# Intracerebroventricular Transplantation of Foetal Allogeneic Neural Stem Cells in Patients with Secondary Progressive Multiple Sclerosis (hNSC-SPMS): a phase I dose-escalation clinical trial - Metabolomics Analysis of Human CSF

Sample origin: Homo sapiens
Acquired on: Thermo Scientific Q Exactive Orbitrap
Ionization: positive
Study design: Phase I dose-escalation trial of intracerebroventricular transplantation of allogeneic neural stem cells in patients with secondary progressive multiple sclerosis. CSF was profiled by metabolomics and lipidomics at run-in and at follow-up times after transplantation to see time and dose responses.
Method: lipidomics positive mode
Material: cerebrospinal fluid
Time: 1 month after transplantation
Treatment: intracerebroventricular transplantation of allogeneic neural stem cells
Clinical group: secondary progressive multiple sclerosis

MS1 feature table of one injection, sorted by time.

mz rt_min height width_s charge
521.1177 1.47 2.1e5 6 1
561.1099 1.47 1.7e5 6 1
597.1804 1.47 1.5e5 5 1
465.1097 1.47 9.0e4 6 -
350.3052 1.47 6.9e4 13 -
488.0930 1.47 5.8e4 11 -
419.2424 1.47 5.6e4 46 -
361.1016 1.47 4.4e4 16 -
204.1165 1.47 4.2e4 10 -
368.3158 1.47 3.9e4 15 -
526.4307 1.47 3.6e4 9 -
277.1756 1.47 3.1e4 14 -
385.2431 1.49 2.3e5 5 -
618.1006 1.49 2.2e5 6 -
297.2033 1.49 1.0e5 5 -
257.2108 1.49 6.7e4 6 -
441.2242 1.49 5.8e4 15 -
442.3636 1.49 4.9e4 10 -
346.1258 1.49 4.2e4 36 -
203.0932 1.49 4.0e4 13 -
273.1672 1.49 3.3e4 14 -
418.2219 1.49 3.2e4 13 -
130.1590 1.49 2.7e4 8 -
376.3184 1.51 1.5e5 5 -
526.3159 1.51 1.0e5 42 -
140.9857 1.51 5.6e4 53 -
348.2890 1.51 5.5e4 8 -
146.1539 1.51 4.0e4 30 -
507.0950 1.55 2.8e5 6 -
242.0726 1.55 2.8e5 5 -
192.9798 1.55 2.6e5 6 -
133.0130 1.55 2.5e5 4 -
243.0709 1.55 2.3e5 5 -
308.0255 1.55 1.9e5 8 -
125.1004 1.55 1.9e5 7 -
267.9979 1.55 1.7e5 5 -
371.3023 1.55 1.7e5 10 -
265.0190 1.55 1.6e5 11 -
546.1212 1.55 1.6e5 5 -
208.0398 1.55 1.5e5 9 -
269.9774 1.55 1.4e5 5 -
415.0711 1.55 1.1e5 6 -
178.4754 1.55 1.1e5 6 -
147.0624 1.55 1.0e5 6 -
128.1071 1.55 7.7e4 70 -
153.0032 1.57 2.9e5 7 -
194.0298 1.57 2.8e5 7 -
288.0784 1.57 2.8e5 8 -
303.0548 1.57 2.7e5 8 -
230.9980 1.57 2.7e5 8 -
177.1256 1.57 2.4e5 7 -
170.0340 1.57 2.2e5 8 -
289.0758 1.57 2.1e5 10 -
193.0501 1.57 2.0e5 7 -
268.0886 1.57 1.9e5 7 -
271.0653 1.57 1.9e5 6 -
253.9962 1.57 1.9e5 7 -
253.0160 1.57 1.9e5 8 -
254.0139 1.57 1.9e5 6 -
345.0673 1.57 1.8e5 7 -
134.6396 1.57 1.6e5 10 -
235.1176 1.57 1.4e5 7 -
345.1017 1.57 1.4e5 7 -
438.6140 1.57 1.2e5 7 -
272.0477 1.57 1.2e5 7 -
291.0557 1.57 1.2e5 10 -
273.0272 1.57 1.2e5 6 -
344.0877 1.57 1.2e5 11 -
295.1752 1.57 1.2e5 8 -
329.0352 1.57 1.1e5 6 -
374.3005 1.57 1.1e5 11 -
374.0790 1.57 1.0e5 11 -
286.0089 1.57 1.0e5 11 -
327.0561 1.57 1.0e5 12 -
291.0379 1.57 9.9e4 8 -
234.0067 1.57 9.1e4 6 -
206.0441 1.57 9.1e4 6 -
194.0703 1.57 8.5e4 7 -
177.1017 1.57 7.8e4 7 -
273.0447 1.57 6.8e4 6 -
255.1251 1.57 6.6e4 7 -
333.0848 1.57 6.6e4 6 -
382.1345 1.57 6.5e4 7 -
522.2041 1.57 6.2e4 15 -
201.0627 1.57 6.0e4 33 -
338.3414 1.57 4.8e4 15 -
357.0497 1.59 2.8e5 15 1
410.3737 1.59 2.3e5 7 -
270.0679 1.59 1.7e5 8 -
359.0623 1.59 1.6e5 11 -
158.9723 1.59 6.0e4 37 -
254.1273 1.59 4.9e4 10 -
434.0627 1.59 4.7e4 10 -
263.2367 1.61 2.0e5 11 -
361.0071 1.61 2.0e5 9 -
533.1382 1.61 1.7e5 7 -
435.0540 1.61 1.7e5 6 -
473.0814 1.61 1.3e5 8 -
290.0579 1.61 1.2e5 12 -
382.0436 1.61 1.2e5 13 1
298.2738 1.61 1.2e5 8 -
489.0579 1.61 1.1e5 7 -
411.2504 1.61 1.0e5 12 -
326.9653 1.61 8.6e4 10 -
245.2260 1.61 7.2e4 5 -
299.2575 1.61 7.0e4 21 -
308.1162 1.61 7.0e4 12 -
265.1678 1.61 6.0e4 50 -
342.9976 1.61 5.7e4 6 -
449.0785 1.63 2.7e5 7 -
390.3206 1.63 1.6e5 9 -
339.2888 1.63 1.3e5 15 -
431.3477 1.63 1.3e5 15 -
466.1042 1.63 1.2e5 7 -
482.1360 1.63 1.2e5 6 -
426.1091 1.63 1.2e5 5 -
397.2926 1.63 1.1e5 15 -
419.0852 1.63 8.4e4 13 -
320.2557 1.63 6.3e4 6 -
451.0755 1.63 5.8e4 6 -
632.1907 1.63 5.5e4 74 -
670.2186 1.63 5.4e4 10 -
589.3267 1.65 2.1e5 4 -
531.2737 1.65 1.4e5 4 -
167.0484 1.65 9.5e4 15 -
332.3309 1.65 9.4e4 16 -
303.0774 1.65 5.2e4 9 -
525.1794 1.67 5.5e4 9 -
241.0357 1.67 4.5e4 7 -
251.2002 1.67 3.7e4 6 -
218.0699 1.69 6.8e4 11 -
262.1498 1.69 3.8e4 6 -
387.3101 1.71 2.2e5 6 -
452.3943 1.71 6.2e4 6 -
139.9878 1.71 5.4e4 7 -
342.0716 1.71 4.7e4 9 -
146.1175 1.71 4.3e4 7 -
218.1064 1.71 4.1e4 7 -
635.1286 1.73 1.9e5 5 1
447.0997 1.73 1.7e5 9 1
595.1363 1.73 1.6e5 6 1
563.0893 1.73 1.4e5 6 -
257.2665 1.73 1.3e5 9 -
542.1026 1.73 1.0e5 7 -
337.0749 1.73 7.6e4 9 -
512.4153 1.73 7.2e4 9 -
419.2617 1.73 6.7e4 10 -
556.4416 1.73 6.4e4 11 -
367.0702 1.73 5.5e4 10 -
222.0049 1.73 4.5e4 5 -
269.2109 1.73 4.4e4 6 -
177.0433 1.75 7.4e4 79 -
341.3052 1.75 6.7e4 10 -
297.2784 1.75 5.1e4 5 -
485.2725 1.75 4.1e4 6 -
319.2994 1.78 1.2e5 16 -
561.1094 1.78 1.2e5 5 -
496.3397 1.78 9.1e4 5 -
228.2320 1.78 6.7e4 15 -
512.1824 1.78 5.5e4 5 -
490.1079 1.78 3.8e4 6 -
429.2515 1.80 2.9e5 5 -
435.2564 1.80 2.3e5 6 -
265.2522 1.80 1.6e5 9 -
424.3634 1.80 7.0e4 11 -
158.0487 1.80 4.3e4 12 -
375.0768 1.82 1.7e5 20 -
267.9977 1.82 1.6e5 18 -
704.2115 1.82 1.5e5 26 -
239.2365 1.82 1.1e5 4 -
441.2250 1.82 9.3e4 9 -
269.9774 1.82 8.8e4 10 -
167.1541 1.82 4.8e4 16 -
581.1145 1.84 2.9e5 5 -
536.1655 1.84 2.7e5 5 -
612.2164 1.84 1.2e5 5 -
343.0498 1.84 1.1e5 7 -
610.2381 1.84 1.1e5 5 -
326.3783 1.84 8.6e4 7 -
221.0848 1.84 7.5e4 16 -
228.1593 1.84 6.4e4 88 -
422.1333 1.86 2.5e5 9 -
479.3197 1.86 8.0e4 30 -
195.1226 1.86 7.3e4 80 -
283.2628 1.86 6.6e4 17 -
203.0764 1.86 6.5e4 51 -
385.2431 1.88 2.8e5 7 -
482.4043 1.88 1.1e5 15 -
377.0913 1.88 8.2e4 6 -
279.1477 1.88 6.3e4 30 -
198.2044 1.88 5.4e4 17 -
286.0997 1.90 2.9e5 12 -
287.0966 1.90 2.9e5 13 -
174.0400 1.90 2.8e5 7 -
288.0787 1.90 2.6e5 7 -
266.0866 1.90 2.4e5 13 -
230.0005 1.90 2.4e5 12 -
252.1482 1.90 2.4e5 6 -
303.2528 1.90 2.2e5 6 -
230.9804 1.90 2.1e5 11 -
265.0185 1.90 2.0e5 9 -
177.1252 1.90 1.9e5 7 -
153.0032 1.90 1.9e5 6 -
289.0759 1.90 1.9e5 6 -
133.0133 1.90 1.8e5 11 -
230.9981 1.90 1.7e5 9 -
152.0235 1.90 1.7e5 9 -
253.0165 1.90 1.6e5 6 -
134.6394 1.90 1.6e5 9 -
208.0397 1.90 1.5e5 12 -
327.1470 1.90 1.4e5 6 -
538.1971 1.90 1.4e5 5 -
147.0624 1.90 1.4e5 15 -
194.0298 1.90 1.4e5 7 -
324.9861 1.90 1.4e5 10 -
193.0502 1.90 1.3e5 6 -
235.1177 1.90 1.2e5 7 -
444.3794 1.90 1.2e5 11 -
248.9875 1.90 1.1e5 22 -
143.0551 1.90 1.1e5 61 -
438.6151 1.90 1.1e5 5 -
194.0704 1.90 9.7e4 6 -
263.1337 1.90 9.1e4 86 -
176.9848 1.90 8.5e4 9 -
290.0581 1.90 8.0e4 12 -
536.2204 1.90 6.7e4 6 -
330.1260 1.90 6.3e4 5 -
248.9819 1.90 6.1e4 10 -
243.0709 1.92 2.9e5 12 -
171.0138 1.92 2.7e5 7 -
284.0293 1.92 2.5e5 11 -
303.0548 1.92 2.5e5 6 -
170.0341 1.92 2.1e5 6 -
192.9796 1.92 1.8e5 7 -
238.0780 1.92 1.7e5 10 -
252.0349 1.92 1.7e5 7 -
308.0255 1.92 1.7e5 12 -
181.0710 1.92 1.6e5 6 -
153.0208 1.92 1.4e5 7 -
239.0759 1.92 1.4e5 9 -
520.0486 1.92 1.2e5 11 -
253.9963 1.92 1.0e5 11 -
168.1020 1.92 8.3e4 83 -
339.0925 1.92 7.5e4 6 -
492.1436 1.92 7.2e4 10 -
291.0557 1.92 5.9e4 7 -
535.1991 1.94 2.0e5 6 -
374.3021 1.94 1.9e5 15 -
522.2041 1.94 1.6e5 7 -
438.3783 1.94 1.2e5 11 -
526.4316 1.94 9.5e4 17 -
286.0090 1.94 8.2e4 11 -
545.0798 1.94 8.0e4 7 -
335.2937 1.94 7.8e4 6 -
410.3741 1.96 2.9e5 7 -
709.1472 1.96 2.4e5 5 1
433.0833 1.96 1.7e5 10 -
401.0753 1.98 3.0e5 7 -
487.1666 1.98 2.9e5 4 -
561.0962 1.98 2.2e5 10 -
326.9646 1.98 2.1e5 7 -
507.1563 1.98 2.0e5 5 -
606.1791 1.98 1.8e5 6 -
344.9764 1.98 1.8e5 4 -
523.0689 1.98 1.6e5 5 -
382.0435 1.98 1.6e5 12 -
475.1860 1.98 1.2e5 7 -
354.2845 1.98 1.0e5 127 -
383.0445 1.98 8.4e4 9 -
636.1285 1.98 8.1e4 5 -
420.1530 2.00 3.1e5 5 -
589.3274 2.00 3.1e5 6 -
263.2367 2.00 2.8e5 7 -
471.0597 2.00 1.9e5 6 -
595.1367 2.00 1.7e5 9 -
531.2741 2.00 1.5e5 6 -
491.1252 2.00 1.5e5 6 -
218.0699 2.00 9.5e4 16 -
245.2263 2.00 9.3e4 5 -
334.3105 2.00 8.3e4 5 -
200.9965 2.00 7.3e4 76 -
139.9876 2.00 7.2e4 11 -
167.1541 2.00 5.6e4 12 -
466.1046 2.02 1.6e5 4 -
695.0941 2.02 1.4e5 6 -
420.3310 2.02 7.0e4 10 -
269.2107 2.02 5.2e4 12 -
392.1095 2.04 9.4e4 5 -
283.2631 2.04 5.0e4 7 -
158.9723 2.06 5.6e4 12 -
496.4205 2.06 5.4e4 5 -
387.3098 2.08 2.9e5 9 -
563.0899 2.08 2.0e5 6 1
427.3033 2.08 1.3e5 5 -
166.0514 2.08 6.7e4 6 -
239.1486 2.08 5.6e4 7 -
228.1594 2.10 6.8e4 59 -
724.4085 2.12 2.0e5 7 -
610.2383 2.12 1.1e5 11 -
319.2995 2.12 1.0e5 7 -
819.2365 2.14 2.8e5 6 1
257.2664 2.14 1.8e5 10 -
554.5322 2.14 1.2e5 9 -
659.2878 2.14 1.1e5 11 -
183.0612 2.14 7.1e4 27 -
372.2976 2.14 6.9e4 12 -
598.1143 2.14 6.7e4 22 -
285.1245 2.14 6.0e4 6 -
581.1137 2.16 2.3e5 11 1
226.0462 2.16 1.9e5 5 -
563.1650 2.16 1.4e5 12 -
339.0388 2.16 1.4e5 5 -
269.9776 2.16 1.3e5 4 -
329.0355 2.16 1.2e5 9 -
192.9796 2.16 1.0e5 4 -
301.0657 2.16 7.9e4 11 -
371.9032 2.16 7.6e4 12 -
286.9889 2.16 7.1e4 6 -
270.0688 2.16 6.1e4 7 -
230.9978 2.16 5.2e4 7 -
449.3361 2.18 2.8e5 9 -
348.3103 2.18 2.6e5 7 -
435.2564 2.18 2.3e5 7 -
369.2398 2.18 1.8e5 6 -
612.2168 2.18 1.5e5 9 -
619.1402 2.18 1.3e5 9 -
370.3560 2.18 1.1e5 6 -
221.0843 2.18 7.0e4 15 -
475.0027 2.20 2.5e5 7 -
563.0747 2.20 2.5e5 5 -
304.2612 2.20 2.2e5 7 -
265.2523 2.20 2.1e5 11 -
483.2710 2.20 1.5e5 10 -
423.2141 2.20 1.4e5 10 -
473.3325 2.20 1.2e5 9 -
657.1928 2.20 1.2e5 5 -
247.2418 2.20 8.5e4 10 -
572.1485 2.22 1.5e5 10 -
289.0758 2.22 6.7e4 9 -
187.1439 2.22 4.9e4 9 -
644.1883 2.24 1.5e5 6 -
697.0932 2.24 1.3e5 11 -
271.2265 2.26 4.6e4 19 -
535.1993 2.29 2.9e5 6 -
522.2043 2.29 2.4e5 5 -
228.1956 2.29 2.1e5 12 -
238.0779 2.29 2.1e5 6 -
545.0794 2.29 1.9e5 6 -
181.0709 2.29 1.7e5 6 -
239.0759 2.29 1.5e5 6 -
526.0956 2.29 1.3e5 9 -
444.3794 2.29 1.2e5 6 -
521.1173 2.29 1.1e5 6 1
321.3152 2.29 8.8e4 5 -
308.2943 2.29 4.5e4 7 -
689.1625 2.31 2.5e5 9 -
343.0138 2.31 8.9e4 10 -
561.0977 2.33 2.7e5 6 1
947.2346 2.33 2.4e5 4 1
491.1252 2.33 2.1e5 9 -
382.0437 2.33 2.1e5 9 -
475.1851 2.33 2.1e5 6 -
344.9763 2.33 2.0e5 7 -
462.1469 2.33 2.0e5 12 -
419.0850 2.33 1.9e5 10 -
433.0477 2.33 1.7e5 7 -
567.1172 2.33 1.6e5 6 -
342.0172 2.33 1.4e5 12 -
324.9859 2.33 1.4e5 9 -
433.0653 2.33 1.2e5 9 -
709.1463 2.33 1.2e5 6 -
433.0836 2.33 1.2e5 14 -
627.1614 2.33 1.1e5 10 -
374.0800 2.33 1.1e5 7 -
217.1046 2.33 1.1e5 71 -
586.1510 2.33 9.6e4 16 -
583.0814 2.33 8.8e4 9 -
655.1026 2.33 7.1e4 17 -
579.0708 2.33 6.2e4 6 -
449.0796 2.33 5.2e4 10 -
695.0943 2.35 2.0e5 11 -
683.2345 2.35 1.9e5 5 -
415.3410 2.35 1.8e5 6 -
696.0967 2.35 1.5e5 11 -
450.1649 2.35 1.1e5 5 -
656.1040 2.35 6.1e4 7 -
334.3101 2.37 8.7e4 11 -
508.1567 2.37 6.7e4 19 -
655.1323 2.39 2.8e5 6 1
243.0708 2.39 2.8e5 6 -
684.2570 2.39 9.0e4 9 -
489.0557 2.43 4.5e4 7 -
482.4053 2.43 4.3e4 143 -
457.2837 2.45 1.3e5 5 -
718.2076 2.45 1.1e5 7 -
376.3420 2.45 9.3e4 6 -
397.2712 2.45 7.6e4 6 -
597.1141 2.47 1.5e5 19 -
619.0971 2.47 1.2e5 6 -
411.0937 2.47 1.2e5 41 -
